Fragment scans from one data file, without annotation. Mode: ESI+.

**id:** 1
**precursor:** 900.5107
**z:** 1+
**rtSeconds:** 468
78.111,99
145.144,109
146.982,566
318.685,123
510.779,106
597.482,708
701.941,120
721.475,495
780.088,167
780.556,1000
821.228,140
879.585,133

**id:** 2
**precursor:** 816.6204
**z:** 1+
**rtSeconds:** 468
128.004,32
184.074,1000
320.123,35
604.643,40
608.466,33
720.422,36
758.565,133

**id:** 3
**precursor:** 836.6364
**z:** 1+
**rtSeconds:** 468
63.932,59
64.911,67
88.112,1000
184.073,83
222.876,68
410.384,64
423.700,65
570.807,67
651.534,78
772.793,84
793.245,68

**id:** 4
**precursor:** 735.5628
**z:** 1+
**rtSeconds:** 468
184.073,1000
185.077,334
186.078,261
735.560,45

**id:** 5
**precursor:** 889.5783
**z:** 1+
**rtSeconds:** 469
184.074,1000
254.924,91
310.135,87
382.654,82
629.551,821
808.743,95

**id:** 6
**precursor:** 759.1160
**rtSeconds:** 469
184.073,1000
185.077,44

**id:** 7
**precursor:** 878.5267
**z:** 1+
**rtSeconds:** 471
76.086,133
86.054,131
95.929,138
146.982,663
163.952,168
240.752,160
358.086,167
358.169,146
410.086,161
575.502,262
597.482,267
721.471,603
780.545,1000

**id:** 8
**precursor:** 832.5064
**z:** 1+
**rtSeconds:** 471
184.073,1000
283.979,97
326.704,85
356.428,83
369.167,96
395.038,86
413.056,101
463.220,111
543.710,88
745.474,781

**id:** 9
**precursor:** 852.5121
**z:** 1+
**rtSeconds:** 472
63.991,82
121.908,97
146.982,465
184.074,122
267.020,100
289.857,119
368.355,105
526.984,99
549.487,134
571.469,588
695.461,495
754.533,1000
814.293,114

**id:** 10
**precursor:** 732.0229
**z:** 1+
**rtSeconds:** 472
184.073,1000

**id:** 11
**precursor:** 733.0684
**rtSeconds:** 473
184.073,1000
185.077,45

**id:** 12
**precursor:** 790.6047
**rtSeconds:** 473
95.086,32
184.074,1000
604.535,50
605.543,128
649.520,392
732.552,78

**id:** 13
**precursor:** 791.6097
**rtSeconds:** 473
184.074,1000
185.077,164
650.523,367
733.554,91

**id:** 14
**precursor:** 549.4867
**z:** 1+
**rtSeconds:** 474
81.070,137
129.141,111
129.912,123
232.830,118
296.741,135
549.489,1000

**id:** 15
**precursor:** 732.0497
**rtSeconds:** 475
184.074,1000

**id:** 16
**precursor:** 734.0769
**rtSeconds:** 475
184.074,1000
185.077,163

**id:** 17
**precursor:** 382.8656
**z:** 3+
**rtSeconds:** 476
91.367,39
142.948,103
164.930,717
244.897,43
262.907,190
266.878,421
284.857,32
284.889,1000
364.849,31

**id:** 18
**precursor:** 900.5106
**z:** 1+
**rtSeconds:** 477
70.987,73
86.096,139
146.982,374
190.039,88
195.981,101
597.484,719
721.468,537
780.548,1000
845.689,98

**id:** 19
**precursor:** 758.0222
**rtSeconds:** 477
184.073,1000

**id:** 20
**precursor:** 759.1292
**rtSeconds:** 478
184.073,1000
185.077,55

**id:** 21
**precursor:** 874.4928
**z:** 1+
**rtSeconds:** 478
156.875,138
283.018,522
331.238,180
422.413,152
463.688,177
527.099,174
571.467,643
695.456,344
724.288,186
754.533,1000

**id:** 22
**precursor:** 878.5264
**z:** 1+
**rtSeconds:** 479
64.061,196
105.947,220
146.982,453
221.801,228
233.280,203
274.845,203
286.168,208
316.736,219
375.916,203
498.026,223
597.484,858
721.467,1000
780.548,914
831.199,284

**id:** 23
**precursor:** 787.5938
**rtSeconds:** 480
184.073,1000
185.077,406
186.078,233
603.535,270

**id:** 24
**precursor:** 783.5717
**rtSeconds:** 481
184.073,1000

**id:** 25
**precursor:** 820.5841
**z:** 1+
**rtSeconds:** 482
91.367,198
122.646,30
184.073,1000
190.180,35
216.642,34
250.558,33
304.618,36
320.571,35

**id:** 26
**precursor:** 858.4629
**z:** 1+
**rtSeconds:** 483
126.923,34
184.073,47
199.034,36
207.986,34
464.902,40
498.726,46
678.806,45
693.675,40
746.890,46
760.486,1000
764.737,42

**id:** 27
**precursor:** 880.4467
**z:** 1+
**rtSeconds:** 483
187.894,44
244.955,52
395.018,55
596.653,51
760.486,1000
854.355,50
880.442,79

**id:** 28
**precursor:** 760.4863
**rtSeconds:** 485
184.074,1000
185.077,199
186.078,77

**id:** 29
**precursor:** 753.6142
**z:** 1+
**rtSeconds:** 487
184.074,1000

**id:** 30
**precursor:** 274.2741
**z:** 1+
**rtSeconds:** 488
274.274,1000

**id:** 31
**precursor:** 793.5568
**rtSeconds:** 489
95.086,33
184.074,1000
185.077,120
652.539,420

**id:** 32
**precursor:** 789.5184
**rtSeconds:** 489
164.009,376
184.074,185
253.762,95
536.317,95
543.782,102
546.632,138
603.536,186
604.540,1000
648.502,492
683.546,116
746.483,117

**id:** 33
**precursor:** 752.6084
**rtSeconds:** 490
184.074,1000

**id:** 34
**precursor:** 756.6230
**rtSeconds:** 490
184.074,1000
185.077,384
186.078,267

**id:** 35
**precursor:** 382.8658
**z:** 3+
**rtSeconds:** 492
91.375,84
142.948,75
164.930,691
244.897,66
262.907,201
266.878,502
284.889,1000

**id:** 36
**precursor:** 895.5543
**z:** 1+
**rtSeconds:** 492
76.017,366
89.038,352
91.997,384
125.944,423
146.983,593
592.530,1000
604.964,398
716.522,503
775.585,978

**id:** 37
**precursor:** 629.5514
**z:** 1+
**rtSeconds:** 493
72.025,191
186.239,270
265.096,239
276.700,226
283.153,272
629.547,1000

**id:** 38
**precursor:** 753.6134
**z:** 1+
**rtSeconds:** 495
184.074,1000
753.612,32

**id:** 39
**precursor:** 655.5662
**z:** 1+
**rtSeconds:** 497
56.043,62
57.070,106
67.054,104
71.086,140
81.070,149
85.101,72
95.086,151
362.436,90
655.566,1000

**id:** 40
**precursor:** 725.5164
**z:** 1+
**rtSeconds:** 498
104.063,23
152.142,24
336.258,32
469.281,45
497.308,119
590.945,27
725.518,1000

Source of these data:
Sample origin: Homo sapiens
Mass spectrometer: Thermo Q Exactive Orbitrap
Extract: butanol-methanol 1:1
Material: prostate cancer cells
Genotype: wild type control
Strain: 22Rv1
This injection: chromatography: Reversed phase; Acquity CSH C18 (100 x 2.1mm, 1.7um); condition: 22rv1_CTL
Study: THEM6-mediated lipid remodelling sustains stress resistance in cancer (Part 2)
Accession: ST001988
